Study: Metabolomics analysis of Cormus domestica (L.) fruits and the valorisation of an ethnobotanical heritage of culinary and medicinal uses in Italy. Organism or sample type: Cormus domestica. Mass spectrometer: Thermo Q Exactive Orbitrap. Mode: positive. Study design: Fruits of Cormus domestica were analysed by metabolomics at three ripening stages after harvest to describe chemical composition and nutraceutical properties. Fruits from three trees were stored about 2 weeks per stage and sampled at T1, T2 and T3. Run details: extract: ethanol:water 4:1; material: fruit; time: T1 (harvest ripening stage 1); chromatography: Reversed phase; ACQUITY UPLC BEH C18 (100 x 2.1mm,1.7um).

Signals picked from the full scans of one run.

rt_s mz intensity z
599 293.2086 1.4e6 -
599 401.2525 1.4e6 -
599 446.7831 1.2e6 -
599 517.8550 1.1e6 -
599 83.6118 1.1e6 -
599 487.2545 1.1e6 2
599 424.7705 1.0e6 -
600 889.5482 7.7e6 1
600 429.3003 7.1e6 2
600 519.8304 6.4e6 2
600 467.2910 4.8e6 2
600 544.3211 3.9e6 2
600 489.3039 3.9e6 2
600 933.5747 2.7e6 1
600 486.8262 2.5e6 2
600 424.2234 1.5e6 2
600 443.2278 1.5e6 -
600 508.8396 1.2e6 2
600 512.2757 1.2e6 -
600 977.6002 1.1e6 -
600 522.3081 8.0e6 2
600 402.3573 4.1e6 1
600 541.8435 3.2e6 2
600 468.2497 2.1e6 2
600 446.2364 2.0e6 2
600 490.2625 1.7e6 2
600 566.3342 1.6e6 2
600 563.8570 1.3e6 2
600 298.2739 1.1e6 -
600 320.2557 4.1e6 1
600 280.2632 1.5e6 -
601 405.2607 6.0e6 -
601 481.3646 1.4e6 -
601 279.1928 1.0e6 -
601 322.2713 2.6e6 1
601 249.1821 2.0e6 -
601 162.9914 1.4e6 -
601 373.1617 1.3e6 -
602 473.3618 2.0e6 1
602 455.3512 1.0e6 -
602 283.2240 1.5e6 1
602 277.2135 1.2e6 -
602 331.2603 1.5e6 -
603 228.2319 3.9e6 1
603 250.2137 2.3e6 1
603 319.2240 2.2e6 1
603 274.2138 2.1e6 1
604 141.9583 1.5e6 -
604 252.2318 1.2e6 -
604 162.9913 1.2e6 -
604 391.3176 4.6e6 1
605 468.3079 9.9e5 -
605 353.2657 3.4e6 1
605 307.2240 1.9e6 1
605 309.2033 1.7e6 -
605 134.9962 9.0e6 -
605 104.1068 2.6e6 -
605 262.2138 2.5e6 1
605 240.2318 2.1e6 1
606 483.3803 3.8e6 1
606 162.9913 1.3e6 -
606 473.3619 1.5e6 1
606 141.9583 1.4e6 -
607 311.2941 6.0e6 1
607 419.3127 2.3e6 1
607 328.3206 1.0e6 -
607 321.2397 6.3e6 1
607 313.2734 2.4e6 1
607 299.2578 1.8e6 1
607 395.2763 1.1e6 1
608 293.2084 1.4e6 1
608 675.4700 3.7e6 1
608 228.2319 3.3e6 1
608 250.2138 2.5e6 1
609 391.2450 2.7e6 1
609 389.3020 1.4e6 1
609 283.2241 1.4e6 -
609 295.2243 1.0e6 -
610 473.3620 4.1e6 1
610 701.3712 3.6e6 1
610 365.1930 1.7e6 1
610 409.3459 1.4e6 1
610 437.3407 1.3e6 1
610 207.1740 1.2e6 -
610 335.2916 1.6e6 -
610 140.0680 1.5e6 -
610 227.1249 1.4e6 -
610 355.2836 1.0e6 -
610 162.9914 1.1e6 -
611 309.2408 1.1e6 -
611 235.2052 1.1e6 -
611 312.3621 5.0e6 1
611 477.3334 4.0e6 1
611 427.2450 1.5e6 -
612 283.2629 2.6e6 1
612 323.2553 6.2e6 1
612 312.1842 3.5e6 1
612 477.4384 3.4e6 1
612 266.1877 1.3e6 -
612 162.9913 1.2e6 -
612 344.2104 1.1e6 -
613 455.4565 1.2e6 -
613 722.5688 1.1e6 -
613 325.2346 2.4e6 1
613 307.2604 1.8e6 1
613 455.3514 5.3e6 1
614 437.3407 2.4e6 1
614 589.3405 1.7e6 1
614 207.1740 1.3e6 -
614 205.1583 1.2e6 -
614 331.2241 2.8e6 1
614 293.2459 1.2e6 -
614 409.3458 1.2e6 -
614 352.2453 1.0e6 -
614 490.3885 9.9e5 -
614 316.2034 3.8e6 1
614 407.3127 3.5e6 1
614 261.2210 2.7e6 1
614 323.3054 2.2e6 1
614 362.1998 2.0e6 1
615 104.1068 5.3e6 1
615 520.3392 4.5e6 1
615 542.3211 2.9e6 1
615 240.2318 1.9e6 -
615 337.2346 1.9e6 1
615 262.2139 1.5e6 -
615 701.3712 2.1e6 1
615 141.9583 1.4e6 -
615 279.6468 1.3e6 2
615 363.2865 7.4e6 1
615 659.4750 5.4e6 1
615 384.1929 3.6e6 1
615 637.4931 2.1e6 1
615 355.3203 1.5e6 -
615 341.3047 1.3e6 -
615 250.0859 1.2e6 -
615 162.9914 1.2e6 -
615 641.3810 1.2e6 -
615 478.2922 9.6e6 1
615 500.2741 5.1e6 1
615 297.2398 3.8e6 1
615 369.3835 1.9e6 1
616 258.6233 2.6e6 2
616 293.2085 1.7e6 -
616 343.2839 1.2e6 -
616 288.2295 9.9e5 -
617 341.2659 7.1e6 1
617 153.0047 1.9e6 -
617 141.9582 1.2e6 -
617 263.1979 1.0e6 -
617 403.3177 5.1e6 1
617 430.3885 2.6e6 1
617 380.3365 1.6e6 -
617 381.3359 1.1e6 1
618 257.1895 1.5e6 -
618 473.3443 7.4e6 1
618 641.3807 3.0e6 1
618 468.3889 2.7e6 1
618 424.3628 2.3e6 1
618 375.2501 2.2e6 1
618 619.3990 1.0e6 1
619 141.9583 1.3e6 -
619 600.4673 1.1e6 -
619 292.2034 5.0e6 -
619 517.3703 4.0e6 1
619 512.4151 2.5e6 -
619 649.4487 1.3e6 -
619 352.2454 1.1e6 -
619 507.4879 9.1e6 1
619 237.2210 5.6e6 1
619 299.3053 5.3e6 1
619 362.1663 4.1e6 1
619 344.2168 3.9e6 1
619 561.3962 2.9e6 1
619 285.2900 1.9e6 -
619 605.4225 1.9e6 -
619 322.2224 1.7e6 -
619 354.1720 1.6e6 -
619 354.2486 1.4e6 -
619 366.1617 1.4e6 -
619 406.1874 1.3e6 -
619 313.3207 1.1e6 -
620 219.2103 1.9e6 -
620 406.2667 1.8e6 2
620 323.2186 1.1e6 -
620 271.6579 3.2e6 2
620 291.6300 2.7e6 2
620 287.6327 1.8e6 2
620 292.6283 1.7e6 2
621 610.3088 4.0e6 1
621 539.3155 1.6e6 2
621 604.2914 1.5e6 -
621 293.6279 1.1e6 -
621 678.2963 1.0e6 -
621 556.4412 1.7e6 -
621 522.2561 1.4e6 -
621 500.2742 9.9e6 1
621 258.6232 4.8e6 2
621 302.2451 2.0e6 -
621 277.2136 2.0e6 -
